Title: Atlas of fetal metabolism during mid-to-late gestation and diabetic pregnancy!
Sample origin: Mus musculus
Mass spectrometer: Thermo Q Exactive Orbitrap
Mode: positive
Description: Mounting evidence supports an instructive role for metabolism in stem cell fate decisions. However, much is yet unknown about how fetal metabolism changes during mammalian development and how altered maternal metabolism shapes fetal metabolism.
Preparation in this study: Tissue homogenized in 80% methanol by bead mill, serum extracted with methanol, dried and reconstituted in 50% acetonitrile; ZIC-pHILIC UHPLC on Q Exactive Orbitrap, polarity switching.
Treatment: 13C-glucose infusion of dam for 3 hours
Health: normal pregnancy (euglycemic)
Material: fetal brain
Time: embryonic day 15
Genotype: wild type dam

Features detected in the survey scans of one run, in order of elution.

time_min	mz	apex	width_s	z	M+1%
4.53	152.0700	3.2e4	22	-	-
4.53	131.0529	3.2e4	22	-	-
4.53	387.0845	2.8e4	16	-	-
4.53	210.0782	2.7e4	32	-	-
4.53	200.0537	2.7e4	29	-	-
4.53	307.0921	2.5e4	22	-	-
4.53	409.0666	2.4e4	16	-	-
4.53	162.0527	1.9e4	19	-	-
4.53	141.1129	1.7e4	70	-	-
4.53	162.0210	1.7e4	22	-	-
4.53	311.0387	1.6e4	19	-	-
4.53	353.1051	1.3e4	16	-	-
4.58	206.0956	1.4e5	22	-	-
4.58	76.0761	1.4e5	28	-	-
4.58	241.0784	1.3e5	32	1	28
4.58	204.1611	1.3e5	29	1	17
4.58	200.1753	9.3e4	19	-	-
4.58	102.0663	7.5e4	31	-	-
4.58	204.1033	7.2e4	35	-	-
4.58	514.3099	6.7e4	28	-	-
4.58	204.1487	5.6e4	32	-	-
4.58	300.1197	3.6e4	19	-	-
4.58	121.0569	3.6e4	22	-	-
4.58	353.2006	3.3e4	19	-	-
4.58	205.0851	3.3e4	22	-	-
4.58	321.0404	3.3e4	25	-	-
4.58	100.1114	3.3e4	28	-	-
4.58	147.0557	2.4e4	19	-	-
4.58	176.9993	1.6e4	22	-	-
4.63	132.1067	1.8e5	41	-	-
4.63	132.0798	6.3e4	22	-	-
4.63	190.0818	6.1e4	22	-	-
4.63	122.0688	5.8e4	19	-	-
4.63	132.1117	5.5e4	38	-	-
4.63	258.0936	4.2e4	32	-	-
4.63	106.0863	2.5e4	111	-	-
4.68	132.1425	2.1e5	25	-	-
4.68	187.1071	9.5e4	32	-	-
4.68	204.1066	8.1e4	32	-	-
4.68	145.0490	7.2e4	38	-	-
4.68	132.1218	6.9e4	35	-	-
4.68	117.1386	2.7e4	25	-	-
4.68	257.0525	2.3e4	22	-	-
4.68	610.1034	1.4e4	22	-	-
4.74	132.0965	1.9e5	38	-	-
4.74	204.1977	1.7e5	44	-	-
4.74	211.0681	1.5e5	28	-	-
4.74	132.0973	1.4e5	28	-	-
4.74	320.1801	1.0e5	25	-	-
4.74	186.1119	9.9e4	31	-	-
4.74	112.0869	6.7e4	190	-	-
4.74	209.0679	5.8e4	76	-	-
4.74	261.1198	5.2e4	160	-	-
4.74	102.0907	4.7e4	28	-	-
4.74	413.1394	4.5e4	35	-	-
4.74	236.0719	4.1e4	179	-	-
4.74	192.1588	2.4e4	28	-	-
4.74	81.0450	2.2e4	51	-	-
4.79	150.0762	1.6e5	34	-	-
4.79	150.0089	1.5e5	13	-	-
4.79	202.1181	1.3e5	31	-	-
4.79	150.0504	1.1e5	22	-	-
4.79	204.1410	6.5e4	35	-	-
4.79	87.1000	5.5e4	38	-	-
4.79	321.2005	5.3e4	19	-	-
4.79	227.0417	3.2e4	19	-	-
4.79	416.0265	1.7e4	22	-	-
4.84	118.1033	2.0e5	34	-	-
4.84	118.0918	1.8e5	28	-	-
4.84	193.0941	1.5e5	70	-	-
4.84	205.1194	1.3e5	13	-	-
4.84	118.0931	1.2e5	25	-	-
4.84	118.0971	1.2e5	22	-	-
4.84	118.0502	9.4e4	38	-	-
4.84	270.0902	8.0e4	34	-	-
4.84	338.1363	7.8e4	22	-	-
4.84	150.0826	6.0e4	31	-	-
4.84	194.0216	5.6e4	19	-	-
4.84	172.0396	3.9e4	19	-	-
4.84	392.1461	2.9e4	35	-	-
4.84	171.1082	2.8e4	37	-	-
4.84	124.0966	2.5e4	76	-	-
4.84	166.0525	2.4e4	25	-	-
4.84	170.0416	2.4e4	16	-	-
4.89	151.0574	1.6e5	25	-	-
4.89	235.1641	1.4e5	22	-	-
4.89	307.0425	1.1e5	19	-	-
4.89	252.1616	7.8e4	28	-	-
4.89	445.1626	6.1e4	51	-	-
4.89	400.1808	5.8e4	22	-	-
4.89	172.0597	4.7e4	31	-	-
4.89	227.0629	4.6e4	25	-	-
4.89	192.0236	2.4e4	13	-	-
4.89	706.5333	2.1e4	44	-	-
4.89	394.1875	2.0e4	115	-	-
4.95	118.0702	1.9e5	34	-	-
4.95	150.1073	1.7e5	25	1	16
4.95	118.0947	1.6e5	19	-	-
4.95	150.0528	1.5e5	22	-	-
4.95	118.0794	1.3e5	34	-	-
4.95	118.0753	1.3e5	22	-	-
4.95	341.1342	9.9e4	22	1	20
4.95	204.0417	9.2e4	47	-	-
4.95	151.0547	9.0e4	22	-	-
4.95	418.1372	8.7e4	25	-	-
4.95	135.0271	7.9e4	28	-	-
4.95	388.1881	7.9e4	31	-	-
4.95	102.0551	5.8e4	28	-	-
4.95	176.1388	5.5e4	31	-	-
4.95	288.1905	3.3e4	25	-	-
4.95	532.2662	2.6e4	22	-	-
4.95	283.2813	2.6e4	56	-	-
5.00	150.0383	2.0e5	28	-	-
5.00	243.0520	1.9e5	16	-	-
5.00	119.0159	1.5e5	25	-	-
5.00	136.0422	1.2e5	25	-	-
5.00	205.0655	6.1e4	28	-	-
5.00	176.1276	5.2e4	34	-	-
5.00	249.0600	4.8e4	12	-	-
5.00	354.1464	3.8e4	13	-	-
5.00	155.0445	2.6e4	25	-	-
5.00	420.1955	2.5e4	66	-	-
5.00	304.2468	1.5e4	28	-	-
5.05	473.1760	2.1e5	19	1	29
5.05	118.0655	8.8e4	28	-	-
5.05	150.1051	8.7e4	22	-	-
5.05	372.1495	5.6e4	28	-	-
5.05	375.2009	4.9e4	19	-	-
5.05	308.1590	4.9e4	22	-	-
5.05	443.2267	3.4e4	22	-	-
5.05	191.1101	2.6e4	53	-	-
5.05	310.1743	2.1e4	16	-	-
5.05	208.0912	1.9e4	22	-	-
5.05	159.0759	1.7e4	37	-	-
5.10	144.0803	1.1e5	25	-	-
5.10	147.0760	9.3e4	34	-	-
5.10	159.0911	9.2e4	28	-	-
5.10	205.0863	6.2e4	28	-	-
5.10	170.0595	6.0e4	22	-	-
5.10	114.0548	5.8e4	25	-	-
5.10	205.1755	4.7e4	28	-	-
5.10	406.1800	4.3e4	25	-	-
5.10	205.0201	4.2e4	25	-	-
5.10	129.0656	4.0e4	22	-	-
5.10	237.1953	3.5e4	239	-	-
5.10	130.0644	2.9e4	28	-	-
5.10	336.1911	2.5e4	44	-	-
5.10	409.1709	2.4e4	16	-	-
5.10	154.9896	2.3e4	47	-	-
5.10	215.1018	2.1e4	40	-	-
5.10	275.1588	2.0e4	25	-	-
5.15	205.0814	1.1e5	31	-	-
5.15	218.1128	5.3e4	53	-	-
5.15	483.1170	5.0e4	19	-	-
5.15	428.0789	4.8e4	19	-	-
5.15	182.0477	3.9e4	28	-	-
5.15	512.0971	3.4e4	31	-	-
5.15	212.1358	3.3e4	53	-	-
5.15	456.1017	2.7e4	34	-	-
5.15	410.1223	2.6e4	16	-	-
5.15	138.0975	2.6e4	19	-	-
5.15	734.5607	2.5e4	34	-	-
5.15	196.0797	2.4e4	143	-	-
5.15	188.0971	2.4e4	19	-	-
5.15	432.2359	2.3e4	53	-	-
5.15	100.0758	2.1e4	56	-	-
5.15	143.0721	2.0e4	16	-	-
5.15	249.0296	1.7e4	22	-	-
5.21	245.1598	1.8e5	28	1	10
5.21	261.1433	1.7e5	28	-	-
5.21	139.0497	1.6e5	28	-	-
5.21	295.1277	8.3e4	25	-	-
5.21	212.1737	7.5e4	31	-	-
5.21	205.0180	5.9e4	31	-	-
5.21	261.0835	5.3e4	19	-	-
5.21	423.1811	5.2e4	233	-	-
5.21	201.0810	5.1e4	22	-	-
5.21	205.1069	5.0e4	22	-	-
5.21	184.0712	4.1e4	25	-	-
5.21	509.0402	3.7e4	16	-	-
5.21	527.0507	3.5e4	22	-	-
5.21	191.0544	3.4e4	25	-	-
5.21	631.1076	3.3e4	12	-	-
5.21	509.1135	3.0e4	19	-	-
5.21	82.9890	2.6e4	16	-	-
5.21	623.1217	2.5e4	16	-	-
5.21	100.1122	2.4e4	56	-	-
5.21	450.0937	2.4e4	25	-	-
5.21	178.0856	2.3e4	25	-	-
5.21	206.0662	2.3e4	34	-	-
5.21	236.1120	2.2e4	38	-	-
5.21	192.0860	2.1e4	31	-	-
5.21	150.1201	2.0e4	37	-	-
5.21	786.5953	1.9e4	22	-	-
5.21	730.5331	1.8e4	12	-	-
5.21	226.1064	1.5e4	22	-	-
5.21	227.1379	1.1e4	22	-	-
5.26	213.1224	2.0e5	75	1	14
5.26	279.0284	1.2e5	19	-	-
5.26	371.1562	1.2e5	22	1	15
